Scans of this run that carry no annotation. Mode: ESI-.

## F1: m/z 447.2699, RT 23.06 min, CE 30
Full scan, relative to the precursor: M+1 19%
> 119.9475:410
> 196.8769:310
> 216.1075:318
> 283.2652:1000
> 365.2729:416
> 408.9393:333

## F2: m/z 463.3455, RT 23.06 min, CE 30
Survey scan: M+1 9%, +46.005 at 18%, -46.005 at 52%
> 59.0138:299
> 63.2839:123
> 108.4365:117
> 215.3770:141
> 283.2645:1000

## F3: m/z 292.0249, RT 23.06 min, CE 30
> 50.9986:148
> 59.0138:669
> 61.9882:1000
> 193.1591:205
> 248.2033:652

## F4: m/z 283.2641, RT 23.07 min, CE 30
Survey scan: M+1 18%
> 283.1831:6
> 283.2642:1000
> 283.3282:5
> 283.3468:7

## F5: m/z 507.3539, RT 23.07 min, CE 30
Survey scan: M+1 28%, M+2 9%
> 59.0138:1000
> 74.1937:150
> 122.4253:171

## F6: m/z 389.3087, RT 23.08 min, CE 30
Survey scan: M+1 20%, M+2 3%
> 59.0139:1000

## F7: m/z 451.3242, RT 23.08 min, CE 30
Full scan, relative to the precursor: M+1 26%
> 100.9341:112
> 121.0294:1000
> 253.2162:89
> 426.3637:81

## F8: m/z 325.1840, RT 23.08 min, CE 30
> 52.8205:214
> 61.9883:222
> 72.8680:162
> 169.3365:204
> 259.3596:202
> 325.1855:1000

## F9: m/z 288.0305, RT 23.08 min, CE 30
> 59.0139:1000
> 203.9730:144
> 227.9731:161
> 228.9807:48

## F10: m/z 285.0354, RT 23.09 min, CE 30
> 59.0137:229
> 121.0293:1000
> 141.0165:108
> 203.0327:268

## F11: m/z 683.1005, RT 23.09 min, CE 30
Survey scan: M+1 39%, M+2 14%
> 81.6862:1000
> 124.8558:942
> 166.1649:823
> 191.3518:859
> 218.4970:886

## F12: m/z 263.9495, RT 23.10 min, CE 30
> 52.9034:816
> 55.0369:717
> 59.0139:1000
> 59.8901:776
> 63.9486:687
> 189.2371:796

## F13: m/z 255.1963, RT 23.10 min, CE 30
> 255.2040:26
> 255.2328:1000

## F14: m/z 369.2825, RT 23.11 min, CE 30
> 59.0138:523
> 61.9882:236
> 99.0088:335
> 141.0173:161
> 142.8402:151
> 146.9652:231
> 170.2202:147
> 257.8754:150
> 271.9675:178
> 369.2844:1000

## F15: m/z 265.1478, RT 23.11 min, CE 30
> 121.0294:1000
> 126.9112:103
> 211.2492:99
> 265.1482:303

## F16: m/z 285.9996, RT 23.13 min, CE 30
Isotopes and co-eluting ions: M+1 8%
> 59.0138:1000
> 121.0290:136
> 201.9785:103
> 225.9785:176

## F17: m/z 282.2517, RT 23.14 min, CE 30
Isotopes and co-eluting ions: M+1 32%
> 55.1268:56
> 67.5227:57
> 77.6502:59
> 105.8896:56
> 171.4512:57
> 191.3408:68
> 282.2524:1000

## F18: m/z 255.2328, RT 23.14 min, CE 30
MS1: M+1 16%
> 255.1617:6
> 255.2049:25
> 255.2328:1000
> 255.2869:6
> 255.3029:5

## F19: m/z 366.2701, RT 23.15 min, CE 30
> 51.0038:172
> 54.9348:158
> 99.9467:183
> 119.9472:567
> 121.0292:1000
> 168.9718:171
> 203.0323:370
> 232.8793:164
> 284.2681:834
> 325.7664:186

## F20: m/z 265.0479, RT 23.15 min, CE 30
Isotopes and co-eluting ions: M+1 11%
> 55.9687:94
> 101.2181:88
> 108.3704:76
> 116.7758:83
> 121.0294:1000
> 121.2048:96

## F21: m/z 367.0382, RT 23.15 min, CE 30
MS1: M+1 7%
> 59.0139:104
> 121.0294:1000
> 159.2089:77
> 159.9547:78
> 181.0975:84
> 203.0331:475
> 252.0373:79
> 284.2681:179
> 300.8848:92
> 309.6980:81

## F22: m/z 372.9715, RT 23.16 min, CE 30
> 59.0138:207
> 61.9883:1000
> 127.0009:174
> 137.1318:130
> 141.0171:193
> 143.9911:311
> 151.8222:140
> 281.3044:147

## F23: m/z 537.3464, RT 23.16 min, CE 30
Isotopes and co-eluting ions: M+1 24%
> 59.0138:1000
> 61.9887:479
> 107.1442:353
> 147.9970:407
> 191.7682:416
> 198.0172:386
> 219.8955:383
> 477.3261:827

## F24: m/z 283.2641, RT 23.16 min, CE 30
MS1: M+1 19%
> 283.1829:7
> 283.2641:1000
> 283.3463:7

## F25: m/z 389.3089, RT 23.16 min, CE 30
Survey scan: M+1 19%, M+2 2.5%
> 59.0138:1000

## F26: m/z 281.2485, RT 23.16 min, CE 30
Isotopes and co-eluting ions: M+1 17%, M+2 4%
> 58.3751:11
> 59.5258:12
> 65.8296:13
> 82.8543:13
> 106.7025:14
> 116.9725:48
> 151.2282:12
> 246.3657:14
> 281.2485:1000

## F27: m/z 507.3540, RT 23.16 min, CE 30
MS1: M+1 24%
> 59.0137:1000
> 123.0407:210
> 204.0380:167
> 421.0849:181

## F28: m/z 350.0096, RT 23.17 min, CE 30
> 59.0140:791
> 59.5364:184
> 61.9884:288
> 88.6938:193
> 121.0292:1000
> 173.5639:157
> 203.7092:197

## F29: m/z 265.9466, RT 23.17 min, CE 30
> 121.0293:1000
> 122.0327:877
> 141.0221:799

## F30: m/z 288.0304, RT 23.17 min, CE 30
> 59.0139:1000
> 203.9731:152
> 227.9731:162
> 228.9801:42

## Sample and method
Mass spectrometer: Thermo Orbitrap ID-X Tribrid
Preparation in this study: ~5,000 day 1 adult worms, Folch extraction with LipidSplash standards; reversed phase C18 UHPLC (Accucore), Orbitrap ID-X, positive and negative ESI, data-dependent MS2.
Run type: pooled QC
Method: negative mode lipidomics, C18
Run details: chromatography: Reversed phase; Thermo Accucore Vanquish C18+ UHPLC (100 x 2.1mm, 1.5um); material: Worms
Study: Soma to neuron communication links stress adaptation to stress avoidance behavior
